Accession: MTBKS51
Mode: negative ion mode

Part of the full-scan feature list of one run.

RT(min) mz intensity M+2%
1.54 540.044 2.3e2 6
1.56 1021.121 9.8e1 -
1.58 757.007 2.5e2 -
1.60 137.007 5.5e1 -
1.62 456.939 1.1e2 -
1.62 248.844 6.9e1 -
1.62 362.021 6.8e1 -
1.63 436.036 4.5e2 -
1.63 437.045 7.2e1 -
1.66 758.994 5.7e1 -
1.67 772.971 6.2e1 -
1.67 259.010 1.7e2 -
1.69 357.994 3.1e3 -
1.69 757.003 3.3e2 -
1.69 1130.001 2.8e2 -
1.69 1128.995 1.5e2 -
1.69 690.004 1.4e2 24
1.69 1133.006 7.5e1 31
1.69 637.097 6.0e1 -
1.69 195.031 5.1e1 -
1.70 359.018 1.6e3 -
1.70 358.590 3.6e2 -
1.70 358.470 3.2e2 -
1.70 717.050 2.8e2 26
1.70 741.017 2.2e2 18
1.70 361.035 1.9e2 -
1.70 362.027 8.5e1 -
1.70 248.846 8.4e1 -
1.71 769.962 4.9e2 29
1.71 739.030 2.0e2 -
1.72 360.013 1.4e3 -
1.72 161.984 1.4e2 -
1.73 526.942 1.1e2 -
1.73 116.016 7.7e1 -
1.83 120.995 5.4e1 -
1.84 330.116 1.8e2 -
1.84 312.103 7.6e1 -
1.84 935.261 7.7e1 -
1.87 763.205 1.8e2 -
1.90 611.136 1.9e2 -
1.90 180.063 6.9e1 -
1.91 513.139 2.1e2 -
1.93 404.063 7.1e1 -
1.93 452.049 5.9e1 -
1.94 779.203 5.6e1 -
1.94 1241.363 8.9e1 -
1.98 763.208 1.6e2 -
1.98 645.182 1.5e2 -
1.98 515.156 1.5e2 -
2.01 450.047 9.5e2 20
2.01 295.100 1.5e2 -
2.02 647.194 1.3e2 -
2.05 685.171 2.4e2 -
2.06 130.086 5.1e1 -
2.07 161.044 7.8e1 -
2.09 1079.308 1.0e2 -
2.10 645.183 1.2e2 -
2.11 1232.357 6.1e1 -
2.12 1385.405 7.6e1 -
2.19 340.123 1.5e2 -
2.22 303.068 1.1e2 -
2.24 470.953 1.7e2 -
2.25 783.038 4.2e2 -
2.25 770.041 1.1e2 -
2.26 790.139 1.2e2 -
2.26 1144.090 6.3e1 -
2.27 1174.047 5.0e2 -
2.27 534.091 1.6e2 -
2.27 376.049 1.1e2 -
2.27 1135.156 1.1e2 -
2.27 1544.078 8.6e1 -
2.27 1515.135 6.6e1 72
2.27 1140.110 5.7e1 -
2.27 745.078 5.4e3 23
2.27 451.990 5.2e3 15
2.27 373.015 3.9e3 -
2.27 374.019 3.6e3 -
2.27 372.630 2.8e3 -
2.27 372.484 2.6e3 -
2.27 825.036 1.7e3 30
2.27 665.125 9.2e2 -
2.27 130.030 7.5e2 -
2.27 259.007 6.7e2 -
2.27 372.887 6.6e2 -
2.27 1171.042 6.4e2 -
2.27 373.257 5.8e2 -
2.27 374.592 5.8e2 -
2.27 1118.130 5.3e2 41
2.27 531.951 4.6e2 -
2.27 373.605 3.7e2 -
2.27 904.994 3.0e2 35
2.27 1198.089 2.8e2 -
2.27 290.983 2.3e2 13
2.27 1200.088 1.5e2 -
2.27 227.019 1.2e2 -
2.27 877.952 1.2e2 51
2.27 614.045 1.2e2 -
2.27 373.425 1.1e2 -
2.27 1278.048 1.0e2 -
2.27 292.083 9.4e1 -
2.27 1491.174 8.7e1 -
2.27 1215.107 7.1e1 -
2.27 1252.006 6.8e1 -
2.27 694.002 5.8e1 -
2.27 373.660 5.6e1 -
2.27 566.062 5.3e1 -
2.27 1038.172 5.1e1 -
2.28 274.986 3.5e2 15
2.28 241.000 3.4e2 -
2.28 209.989 1.8e2 -
2.28 320.958 1.4e2 -
2.28 470.007 7.7e1 -
2.28 1170.057 6.1e1 -
2.28 455.993 5.9e1 -
2.29 371.990 4.2e3 -
2.29 195.030 1.6e2 -
2.29 1180.060 6.4e1 -
2.30 1172.048 9.2e2 -
2.30 1175.054 2.3e2 40
2.30 1143.094 7.1e1 -
2.30 897.970 5.1e1 -
2.31 797.993 9.7e2 26
2.31 767.063 2.9e2 -
2.31 796.001 7.2e1 -
2.32 769.047 3.8e2 25
2.32 909.151 2.5e2 -
2.32 1282.202 1.7e2 -
2.32 785.033 1.2e2 -
2.32 1284.194 9.7e1 -
2.33 248.847 6.4e1 -
2.33 719.044 5.9e1 -
2.33 470.953 1.4e2 -
2.33 536.105 1.3e2 -
2.34 1069.223 8.9e1 -
2.38 418.081 1.5e2 -
2.39 464.059 1.9e3 -
2.39 465.070 4.1e2 -
2.39 466.063 3.7e2 -
2.39 400.069 5.8e1 -
2.40 467.073 5.7e1 -
2.44 534.090 5.2e1 -
2.44 411.049 5.1e1 -
2.44 342.091 5.3e2 -
2.44 736.091 4.3e2 -
2.44 343.090 2.8e2 -
2.44 707.137 1.4e2 -
2.44 349.020 7.3e1 -
2.44 739.093 7.2e1 -
2.45 357.084 2.2e2 -
2.45 698.069 1.3e2 -
2.45 440.000 1.0e2 -
2.46 161.045 6.6e1 -
2.47 303.066 3.2e2 -
2.47 137.007 5.2e1 -
2.48 401.987 6.7e1 -
2.51 309.110 9.1e2 -
2.51 310.120 1.6e2 -
2.51 408.031 6.5e1 -
2.51 363.033 5.2e1 -
2.56 164.068 1.2e2 -
2.57 338.084 1.8e2 -
2.57 548.251 7.0e1 -
2.57 147.043 5.9e1 -
2.58 463.043 3.3e2 -
2.58 479.036 2.6e2 -
2.58 464.052 7.2e1 -
2.59 406.019 1.4e3 -
2.59 408.023 2.7e2 -
2.59 407.030 2.5e2 -
2.59 477.020 2.3e2 -
2.60 422.019 2.3e2 -
2.66 341.089 9.0e1 -
2.67 708.184 7.6e1 -
2.68 374.052 6.4e2 13
2.69 450.052 1.1e2 -
2.70 466.042 6.3e1 -
2.71 218.101 8.4e1 -
2.74 380.151 7.2e1 -
2.77 138.054 7.8e1 -
2.80 504.080 1.1e2 -
2.87 479.077 1.5e3 -
2.87 480.078 1.5e3 8
2.87 414.085 1.9e2 -
2.87 353.094 1.1e2 -
2.88 577.998 6.9e1 -
2.93 708.186 5.3e1 -
2.97 727.185 3.7e2 -
2.98 387.056 6.9e2 -
2.98 388.052 5.0e2 -
3.09 408.038 8.5e1 -
3.13 436.035 5.9e2 17
3.13 421.047 5.5e2 -
3.14 422.041 5.1e2 -
3.15 508.091 7.7e2 21
3.16 324.136 2.9e2 -
3.16 377.050 6.9e1 -
3.17 323.125 1.2e3 -
3.21 285.057 4.7e2 -
3.22 371.096 2.1e2 -
3.23 203.080 7.6e1 -
